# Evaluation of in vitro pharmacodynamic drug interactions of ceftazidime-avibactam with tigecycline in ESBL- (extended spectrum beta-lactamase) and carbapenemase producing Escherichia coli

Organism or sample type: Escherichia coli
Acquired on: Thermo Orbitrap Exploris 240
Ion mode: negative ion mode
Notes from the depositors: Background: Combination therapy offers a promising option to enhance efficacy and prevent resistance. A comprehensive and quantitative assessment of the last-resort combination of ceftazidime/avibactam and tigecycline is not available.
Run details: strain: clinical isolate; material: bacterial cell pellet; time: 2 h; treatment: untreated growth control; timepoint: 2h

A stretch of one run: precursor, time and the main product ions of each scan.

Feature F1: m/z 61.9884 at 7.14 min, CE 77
m/z: 61.9884; 45.9935
norm. int.: 100; 6

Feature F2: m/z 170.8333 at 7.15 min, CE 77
m/z: 170.8334; 42.2475; 45.3264; 57.3524; 41.1735; 48.5170
norm. int.: 100; 2; 1; 1; 1; 1

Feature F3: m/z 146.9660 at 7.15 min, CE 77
m/z: 61.9884
norm. int.: 100

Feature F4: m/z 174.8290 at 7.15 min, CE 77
m/z: 174.8285; 59.0137; 146.8810; 99.0404
norm. int.: 100; 5; 4; 4

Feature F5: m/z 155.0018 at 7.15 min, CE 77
m/z: 141.3960
norm. int.: 100

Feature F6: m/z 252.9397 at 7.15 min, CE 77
m/z: 119.0728; 216.9632; 209.1555; 82.9150; 91.1111
norm. int.: 100; 45; 20; 18; 16

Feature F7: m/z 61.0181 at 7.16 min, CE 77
m/z: 61.0181
norm. int.: 100

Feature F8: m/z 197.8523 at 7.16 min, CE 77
m/z: 61.9884
norm. int.: 100

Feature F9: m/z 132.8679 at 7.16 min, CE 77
m/z: 132.8680; 57.0347; 45.9124; 96.9137
norm. int.: 100; 5; 3; 2

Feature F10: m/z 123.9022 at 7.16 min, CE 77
m/z: 123.9018; 71.8117; 87.2565; 112.6309; 48.3754
norm. int.: 100; 7; 7; 7; 7

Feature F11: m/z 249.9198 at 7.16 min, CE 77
m/z: 114.0559; 249.9184; 213.9440; 61.0094
norm. int.: 100; 56; 45; 40

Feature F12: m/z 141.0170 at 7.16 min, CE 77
m/z: 59.0139
norm. int.: 100

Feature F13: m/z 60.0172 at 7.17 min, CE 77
m/z: 60.0172
norm. int.: 100

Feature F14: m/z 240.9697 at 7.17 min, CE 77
m/z: 59.0139; 91.6036; 68.4046
norm. int.: 100; 12; 10

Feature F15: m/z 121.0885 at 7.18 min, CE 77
m/z: 121.0886; 110.9708
norm. int.: 100; 1

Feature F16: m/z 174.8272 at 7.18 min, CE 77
m/z: 174.8286; 58.1935; 46.8339; 40.7207; 60.2822
norm. int.: 100; 4; 4; 4; 4

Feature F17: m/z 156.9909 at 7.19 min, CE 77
m/z: 59.0139; 89.0364
norm. int.: 100; 4

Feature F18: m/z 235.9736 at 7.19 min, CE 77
m/z: 59.0139; 121.3055; 192.7379; 204.4211; 52.2420; 59.1895
norm. int.: 100; 6; 6; 6; 5; 5

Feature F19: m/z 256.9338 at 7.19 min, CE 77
m/z: 119.0731; 220.9576; 256.9339; 188.8004
norm. int.: 100; 30; 21; 19

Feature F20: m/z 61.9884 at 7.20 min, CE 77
m/z: 61.9884; 45.9935
norm. int.: 100; 7

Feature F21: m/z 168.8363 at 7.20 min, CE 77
m/z: 168.8365; 63.1358; 116.3640; 145.3824; 100.5882; 51.5199; 49.7433; 49.2472
norm. int.: 100; 2; 2; 2; 2; 2; 2; 2

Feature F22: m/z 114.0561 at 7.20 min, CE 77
m/z: 114.0562; 68.0507
norm. int.: 100; 1

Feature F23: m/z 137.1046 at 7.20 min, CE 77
m/z: 137.1047; 44.0518; 40.9084
norm. int.: 100; 3; 3

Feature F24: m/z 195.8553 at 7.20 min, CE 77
m/z: 61.9884; 114.0559; 97.2621
norm. int.: 100; 18; 4

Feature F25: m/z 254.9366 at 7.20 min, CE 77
m/z: 119.0726; 218.9602; 254.9364; 117.0574; 191.2219; 149.0083; 72.8883
norm. int.: 100; 59; 35; 18; 14; 14; 13

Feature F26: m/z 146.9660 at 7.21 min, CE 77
m/z: 61.9884
norm. int.: 100

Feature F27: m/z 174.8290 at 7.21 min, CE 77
m/z: 174.8285; 121.9120; 68.8914; 115.9761
norm. int.: 100; 3; 3; 3

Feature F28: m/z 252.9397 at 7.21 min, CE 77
m/z: 119.0728; 216.9634; 252.9395; 209.1552; 250.2439
norm. int.: 100; 65; 35; 16; 11

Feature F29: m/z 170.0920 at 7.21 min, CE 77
m/z: 153.0659; 170.0918; 72.0092; 137.9572; 143.1814
norm. int.: 100; 75; 61; 36; 33

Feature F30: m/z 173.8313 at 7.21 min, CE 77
m/z: 173.8314; 119.2463; 83.7940; 45.4785; 45.2636; 94.9859; 112.3274; 63.9811; 81.3669
norm. int.: 100; 28; 24; 24; 23; 23; 22; 22; 22

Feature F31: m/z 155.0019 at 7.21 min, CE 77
m/z: 108.4723; 96.4962; 64.8824; 44.9563
norm. int.: 100; 97; 92; 91

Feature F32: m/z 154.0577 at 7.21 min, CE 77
m/z: 47.9995; 72.2627; 51.1017; 82.9689; 59.5899
norm. int.: 100; 7; 7; 7; 6

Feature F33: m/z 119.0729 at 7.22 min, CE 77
m/z: 119.0730; 76.9703; 72.0641; 89.0349
norm. int.: 100; 2; 1; 1

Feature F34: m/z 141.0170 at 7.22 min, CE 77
m/z: 59.0139
norm. int.: 100

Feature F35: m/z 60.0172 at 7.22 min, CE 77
m/z: 60.0173
norm. int.: 100

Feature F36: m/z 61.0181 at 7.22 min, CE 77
m/z: 61.0181
norm. int.: 100

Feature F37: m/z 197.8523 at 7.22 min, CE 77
m/z: 61.9884
norm. int.: 100

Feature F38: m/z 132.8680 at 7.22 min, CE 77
m/z: 132.8681; 72.8296; 85.6339; 95.1164; 105.1463
norm. int.: 100; 2; 2; 2; 2

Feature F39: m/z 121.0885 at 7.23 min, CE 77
m/z: 121.0886; 42.9135
norm. int.: 100; 1

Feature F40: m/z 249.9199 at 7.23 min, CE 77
m/z: 114.0564; 213.9440; 69.3314; 75.8229; 54.9942
norm. int.: 100; 48; 33; 27; 27

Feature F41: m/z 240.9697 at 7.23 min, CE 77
m/z: 59.0139; 66.8359; 163.1911
norm. int.: 100; 9; 7

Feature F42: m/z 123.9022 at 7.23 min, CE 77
m/z: 123.9023; 51.9218; 53.0246; 87.1401; 114.6519; 85.8331
norm. int.: 100; 9; 8; 7; 7; 7

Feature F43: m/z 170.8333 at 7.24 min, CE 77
m/z: 170.8335; 127.0768; 134.9612; 43.9943
norm. int.: 100; 1; 1; 1

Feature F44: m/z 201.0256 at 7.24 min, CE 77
m/z: 59.0139; 119.0730; 201.0253; 157.0352
norm. int.: 100; 8; 5; 5

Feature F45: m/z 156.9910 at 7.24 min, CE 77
m/z: 59.0139
norm. int.: 100

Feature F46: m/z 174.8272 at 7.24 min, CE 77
m/z: 174.8285; 51.7032; 59.0138; 128.0122; 47.4436
norm. int.: 100; 2; 2; 2; 2

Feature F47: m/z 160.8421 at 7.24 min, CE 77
m/z: 160.8424; 88.2139; 55.3010; 78.9855
norm. int.: 100; 17; 17; 16

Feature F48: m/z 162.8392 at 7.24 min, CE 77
m/z: 162.8389; 61.9886; 81.6741; 75.3222; 106.6477; 75.9673
norm. int.: 100; 22; 13; 13; 12; 12

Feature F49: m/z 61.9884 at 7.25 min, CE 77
m/z: 61.9885; 45.9935
norm. int.: 100; 7

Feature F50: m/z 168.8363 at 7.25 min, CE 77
m/z: 168.8364; 51.7455; 45.9462; 40.3391
norm. int.: 100; 1; 1; 1

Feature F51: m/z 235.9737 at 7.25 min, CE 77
m/z: 59.0139; 191.9862; 219.7634; 65.0423; 225.0228
norm. int.: 100; 6; 6; 5; 5

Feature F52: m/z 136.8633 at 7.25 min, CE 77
m/z: 136.8631; 99.9258; 94.8892; 66.0213
norm. int.: 100; 7; 6; 5

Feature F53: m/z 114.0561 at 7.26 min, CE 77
m/z: 114.0562; 68.0507
norm. int.: 100; 1

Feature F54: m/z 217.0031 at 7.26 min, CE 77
m/z: 59.0139; 174.9927; 217.0037
norm. int.: 100; 26; 9

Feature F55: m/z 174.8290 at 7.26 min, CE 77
m/z: 174.8285; 59.0140; 59.2534
norm. int.: 100; 4; 2

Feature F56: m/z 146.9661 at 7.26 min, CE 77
m/z: 61.9884; 45.9935
norm. int.: 100; 4

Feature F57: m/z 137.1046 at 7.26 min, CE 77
m/z: 137.1047; 99.9261; 67.9363
norm. int.: 100; 6; 3

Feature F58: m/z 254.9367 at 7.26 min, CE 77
m/z: 119.0728; 218.9615; 215.3336; 143.2158; 95.1651; 140.2715; 191.5974
norm. int.: 100; 69; 25; 22; 22; 20; 20

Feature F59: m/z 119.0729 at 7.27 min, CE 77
m/z: 119.0730; 76.9702; 72.0641; 89.0350
norm. int.: 100; 2; 1; 1

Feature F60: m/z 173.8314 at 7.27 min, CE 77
m/z: 173.8316; 96.4533; 92.7611; 49.4581; 67.1813; 48.1865; 84.0227
norm. int.: 100; 9; 8; 8; 8; 7; 7
